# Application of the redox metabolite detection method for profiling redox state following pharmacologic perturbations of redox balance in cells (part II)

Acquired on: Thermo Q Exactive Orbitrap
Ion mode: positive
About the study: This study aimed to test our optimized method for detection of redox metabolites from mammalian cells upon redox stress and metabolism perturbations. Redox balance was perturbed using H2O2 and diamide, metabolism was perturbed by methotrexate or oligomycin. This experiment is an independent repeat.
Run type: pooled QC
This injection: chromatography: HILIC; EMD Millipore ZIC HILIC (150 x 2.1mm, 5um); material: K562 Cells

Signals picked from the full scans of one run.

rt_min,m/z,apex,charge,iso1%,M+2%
12.59,169.122,5.1e4,-,-,-
12.63,706.081,8.1e4,-,-,-
12.63,172.097,5.2e4,-,-,-
12.66,424.101,7.5e5,1,17,-
12.66,828.256,3.6e5,-,-,-
12.66,446.083,1.2e5,-,-,-
12.66,383.217,5.3e4,-,-,-
12.70,239.138,1.0e6,-,-,-
12.70,189.134,4.5e5,1,9,-
12.70,384.966,2.7e5,-,-,-
12.70,621.943,5.3e4,-,-,-
12.73,828.422,3.5e5,-,-,-
12.73,206.055,2.9e5,-,-,-
12.73,477.968,1.9e5,-,-,-
12.73,181.990,1.5e5,-,-,-
12.73,828.756,1.2e5,-,-,-
12.73,270.148,1.1e5,-,-,-
12.73,176.961,1.1e5,-,-,-
12.73,458.922,9.5e4,-,-,-
12.73,360.973,7.5e4,-,-,-
12.73,454.952,5.7e4,-,-,-
12.73,383.013,5.7e4,-,-,-
12.73,993.304,5.0e4,-,-,-
12.73,210.100,4.9e4,-,-,-
12.77,144.102,5.4e5,1,9,-
12.77,142.948,4.8e5,-,-,-
12.77,320.000,3.2e5,1,16,-
12.77,278.974,2.5e5,-,-,-
12.77,464.940,2.4e5,1,19,-
12.77,442.958,2.3e5,1,16,-
12.77,376.951,1.7e5,-,-,-
12.77,499.950,1.5e5,-,-,-
12.77,304.023,1.3e5,-,-,-
12.77,177.102,1.1e5,-,-,-
12.77,406.948,9.3e4,-,-,-
12.77,436.941,8.9e4,-,-,-
12.77,259.938,8.6e4,-,-,-
12.77,638.972,7.3e4,-,-,-
12.77,150.112,6.7e4,-,-,-
12.77,322.033,6.0e4,-,-,-
12.77,440.267,5.9e4,-,-,-
12.77,679.899,5.6e4,-,-,-
12.77,193.133,5.4e4,-,-,-
12.77,300.891,5.4e4,-,-,-
12.77,409.182,5.3e4,-,-,-
12.77,353.935,5.1e4,-,-,-
12.81,988.820,1.6e5,-,-,-
12.81,262.906,1.4e5,-,-,-
12.81,296.985,1.3e5,-,-,-
12.81,284.991,9.5e4,-,-,-
12.81,398.933,8.3e4,-,-,-
12.81,406.145,7.8e4,-,-,-
12.81,345.049,7.6e4,-,-,-
12.81,232.042,6.8e4,-,-,-
12.81,220.925,6.7e4,-,-,-
12.81,578.882,5.3e4,-,-,-
12.81,476.934,5.1e4,-,-,-
12.81,357.906,4.8e4,-,-,-
12.84,988.761,2.5e5,-,-,-
12.84,933.665,1.8e5,-,-,-
12.84,988.880,1.3e5,-,-,-
12.84,988.408,1.2e5,-,-,-
12.84,183.110,1.2e5,-,-,-
12.84,483.973,7.9e4,-,-,-
12.84,193.094,7.2e4,-,-,-
12.84,455.883,6.6e4,-,-,-
12.88,234.077,8.7e5,1,8,-
12.88,130.086,3.6e5,-,-,-
12.88,175.144,1.7e5,-,-,-
12.88,363.923,1.6e5,-,-,-
12.88,243.157,1.4e5,-,-,-
12.88,212.091,1.2e5,-,-,-
12.88,250.050,9.1e4,-,-,-
12.88,316.188,8.3e4,-,-,-
12.88,203.052,6.2e4,-,-,-
12.88,356.158,5.2e4,-,-,-
12.88,225.196,5.0e4,-,-,-
12.91,160.076,5.1e5,1,10,-
12.91,933.608,1.6e5,-,-,-
12.91,261.120,1.0e5,-,-,-
12.91,392.129,5.3e4,-,-,-
12.91,158.117,4.9e4,-,-,-
12.95,933.498,9.3e4,-,-,-
12.99,988.526,2.7e5,-,-,-
12.99,933.775,2.3e5,-,-,-
12.99,318.967,5.9e4,-,-,-
13.02,598.068,1.0e6,1,15,6
13.02,422.035,3.8e5,1,11,-
13.02,933.720,3.0e5,-,-,-
13.02,988.703,2.7e5,-,-,-
13.02,581.041,2.3e5,1,17,-
13.02,933.887,1.9e5,-,-,-
13.02,621.067,1.2e5,-,-,-
13.02,884.787,1.1e5,-,-,-
13.02,934.054,1.1e5,-,-,-
13.02,988.348,9.1e4,-,-,-
13.02,428.275,7.1e4,-,-,-
13.02,285.200,6.4e4,-,-,-
13.02,212.105,6.1e4,-,-,-
13.02,131.162,5.7e4,-,-,-
